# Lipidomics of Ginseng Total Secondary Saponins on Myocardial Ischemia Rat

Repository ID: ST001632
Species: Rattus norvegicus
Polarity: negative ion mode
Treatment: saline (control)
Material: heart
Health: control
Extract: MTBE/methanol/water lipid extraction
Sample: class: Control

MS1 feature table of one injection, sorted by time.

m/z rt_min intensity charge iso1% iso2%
863.809 11.40 2.8e3 3 78 -
863.790 11.40 2.8e3 3 81 -
863.890 11.40 2.7e3 3 84 -
863.096 11.40 2.7e3 1 73 50
863.926 11.40 2.7e3 3 90 -
863.872 11.40 2.6e3 3 85 -
864.043 11.40 2.4e3 3 151 -
863.137 11.40 2.3e3 1 77 47
864.850 11.40 1.7e3 2 80 -
864.823 11.40 1.7e3 3 81 -
864.995 11.40 1.6e3 - - -
864.832 11.40 1.4e3 3 99 -
862.657 11.40 1.3e3 3 186 -
862.365 11.40 9.9e2 3 114 -
885.551 11.40 9.4e2 - - -
863.584 11.41 7.9e3 1 59 22
863.701 11.41 4.5e3 2 67 -
948.462 11.41 4.0e3 - - -
863.719 11.41 3.7e3 2 61 -
864.652 11.41 3.4e3 - - -
863.845 11.41 2.9e3 3 78 -
863.836 11.41 2.9e3 3 79 -
431.753 11.41 2.7e3 - - -
863.862 11.41 2.4e3 3 124 -
863.989 11.41 2.3e3 3 99 -
863.917 11.41 2.3e3 3 104 -
864.169 11.41 2.2e3 2 140 -
864.115 11.41 2.1e3 - - -
864.089 11.41 2.0e3 3 247 -
864.795 11.41 1.9e3 2 75 -
864.034 11.41 1.8e3 3 196 -
864.869 11.41 1.7e3 - - -
864.895 11.41 1.7e3 2 95 -
862.719 11.41 1.6e3 - - -
862.432 11.41 1.3e3 2 124 -
949.521 11.43 9.3e3 1 47 -
969.428 11.43 4.3e3 - - -
442.733 11.43 4.2e3 - - -
889.477 11.43 3.0e3 - - -
864.742 11.43 2.4e3 2 52 -
863.205 11.43 2.4e3 - - -
863.148 11.43 2.2e3 - - -
864.769 11.43 1.7e3 2 94 -
862.957 11.43 1.5e3 - - -
864.453 11.45 7.4e3 - - -
928.539 11.45 2.4e3 - - -
863.032 11.45 2.0e3 - - -
862.603 11.45 1.2e3 - - -
864.964 11.45 1.2e3 - - -
827.538 11.45 9.9e2 - - -
865.372 11.47 1.4e3 - - -
862.846 11.47 1.3e3 3 251 -
826.514 11.47 1.2e3 - - -
862.379 11.47 1.1e3 2 157 -
923.416 11.47 1.1e3 - - -
862.735 11.47 1.1e3 3 182 -
937.521 11.49 6.6e3 1 49 -
970.449 11.49 1.7e3 - - -
865.209 11.49 1.1e3 - - -
865.328 11.49 9.7e2 - - -
746.462 11.50 9.4e3 1 45 -
841.502 11.50 2.1e3 - - -
740.457 11.50 1.5e3 - - -
904.573 11.52 3.7e3 - - -
885.507 11.52 1.3e3 - - -
863.277 11.54 2.8e3 - - -
1037.417 11.54 2.2e3 - - -
863.864 11.54 1.5e3 - - -
862.745 11.54 1.3e3 3 89 -
862.676 11.54 1.2e3 - - -
865.085 11.54 1.1e3 - - -
862.804 11.54 1.1e3 3 219 -
899.505 11.56 3.9e3 - - -
722.443 11.56 2.7e3 - - -
861.469 11.56 2.6e3 - - -
856.584 11.56 1.8e3 - - -
885.494 11.56 1.6e3 - - -
859.510 11.56 8.7e2 - - -
720.446 11.58 7.0e3 - - -
703.456 11.58 3.9e3 - - -
693.427 11.58 3.5e3 - - -
845.506 11.58 3.2e3 - - -
864.427 11.58 2.8e3 1 55 -
816.541 11.58 2.5e3 - - -
907.491 11.58 2.5e3 - - -
905.577 11.58 2.0e3 - - -
443.234 11.58 1.8e3 - - -
444.750 11.58 1.8e3 - - -
923.586 11.58 1.4e3 - - -
923.439 11.58 9.8e2 - - -
593.406 11.60 6.9e3 - - -
767.486 11.60 5.0e3 - - -
828.517 11.60 4.8e3 - - -
814.502 11.61 9.2e3 1 37 -
804.472 11.61 3.6e3 - - -
875.483 11.61 2.3e3 - - -
865.400 11.61 1.1e3 - - -
864.978 11.61 9.3e2 - - -
862.540 11.61 7.9e2 - - -
880.571 11.63 5.9e3 - - -
947.505 11.63 4.9e3 1 61 -
943.424 11.63 3.5e3 - - -
856.571 11.63 3.5e3 - - -
730.475 11.63 2.9e3 - - -
732.518 11.63 2.4e3 - - -
863.810 11.63 1.5e3 - - -
840.537 11.63 1.3e3 - - -
740.472 11.63 1.0e3 - - -
872.545 11.65 7.8e3 1 54 -
867.520 11.65 6.7e3 1 54 -
905.519 11.65 2.5e3 - - -
817.544 11.65 1.2e3 - - -
791.490 11.67 2.8e3 - - -
719.443 11.69 8.5e3 - - -
729.471 11.69 6.1e3 - - -
721.440 11.69 3.6e3 - - -
736.480 11.69 2.8e3 - - -
600.390 11.71 7.3e3 - - -
627.408 11.71 7.2e3 - - -
479.357 11.71 5.5e3 - - -
413.279 11.71 5.2e3 - - -
426.788 11.71 4.3e3 - - -
846.529 11.71 4.0e3 - - -
989.673 11.71 3.6e3 - - -
557.382 11.72 5.7e3 - - -
528.374 11.72 4.7e3 - - -
1003.689 11.72 3.6e3 - - -
665.427 11.74 1.1e4 - - -
949.671 11.74 1.0e4 1 52 -
772.513 11.74 9.1e3 - - -
695.442 11.74 8.8e3 - - -
925.497 11.74 8.3e3 - - -
913.727 11.74 7.6e3 - - -
830.497 11.74 5.4e3 - - -
739.536 11.74 4.8e3 - - -
831.503 11.74 4.6e3 - - -
677.498 11.74 3.9e3 - - -
768.517 11.74 2.3e3 - - -
828.534 11.74 1.9e3 - - -
864.027 11.74 1.3e3 3 97 -
885.534 11.74 1.2e3 - - -
1062.459 11.76 1.1e4 - - -
729.552 11.76 1.1e4 - - -
1021.443 11.76 7.8e3 1 53 -
843.517 11.76 7.6e3 - - -
911.483 11.76 6.7e3 1 59 -
915.516 11.76 6.4e3 - - -
575.393 11.76 5.9e3 - - -
697.439 11.76 5.7e3 - - -
719.534 11.76 5.4e3 - - -
659.465 11.76 4.7e3 - - -
951.538 11.76 4.5e3 - - -
863.376 11.76 4.2e3 - - -
863.321 11.76 3.9e3 - - -
724.459 11.76 3.6e3 - - -
996.472 11.76 3.4e3 - - -
756.519 11.76 3.3e3 - - -
885.415 11.76 3.3e3 - - -
574.398 11.76 3.0e3 - - -
883.484 11.76 2.5e3 - - -
843.556 11.76 1.8e3 - - -
863.991 11.76 1.7e3 - - -
863.833 11.76 1.5e3 - - -
863.010 11.76 1.5e3 - - -
431.747 11.77 1.1e4 2 49 -
863.506 11.77 9.6e3 - - -
833.513 11.77 9.3e3 2 71 -
530.354 11.77 7.6e3 - - -
955.471 11.77 7.0e3 1 67 -
913.500 11.77 6.9e3 1 60 -
1060.463 11.77 6.8e3 - - -
946.490 11.77 6.1e3 - - -
837.468 11.77 6.0e3 - - -
863.554 11.77 5.7e3 1 51 62
869.719 11.77 5.2e3 - - -
832.490 11.77 4.8e3 - - -
970.432 11.77 4.7e3 - - -
529.388 11.77 4.5e3 - - -
1064.455 11.77 3.9e3 - - -
661.276 11.77 3.9e3 - - -
863.580 11.77 3.8e3 1 79 57
994.476 11.77 3.2e3 - - -
940.740 11.77 3.0e3 1 89 -
864.642 11.77 2.4e3 - - -
863.974 11.77 1.3e3 - - -
863.878 11.77 1.2e3 - - -
916.533 11.79 7.7e3 1 54 -
914.731 11.79 6.0e3 - - -
790.540 11.79 4.2e3 - - -
790.479 11.79 2.7e3 - - -
863.201 11.79 2.1e3 - - -
740.524 11.81 8.2e3 - - -
851.484 11.81 8.0e3 - - -
912.731 11.81 5.1e3 - - -
922.453 11.81 3.4e3 - - -
703.455 11.81 3.1e3 - - -
902.490 11.81 1.2e3 - - -
949.471 11.83 8.6e3 - - -
947.474 11.83 5.3e3 - - -
901.500 11.83 4.4e3 - - -
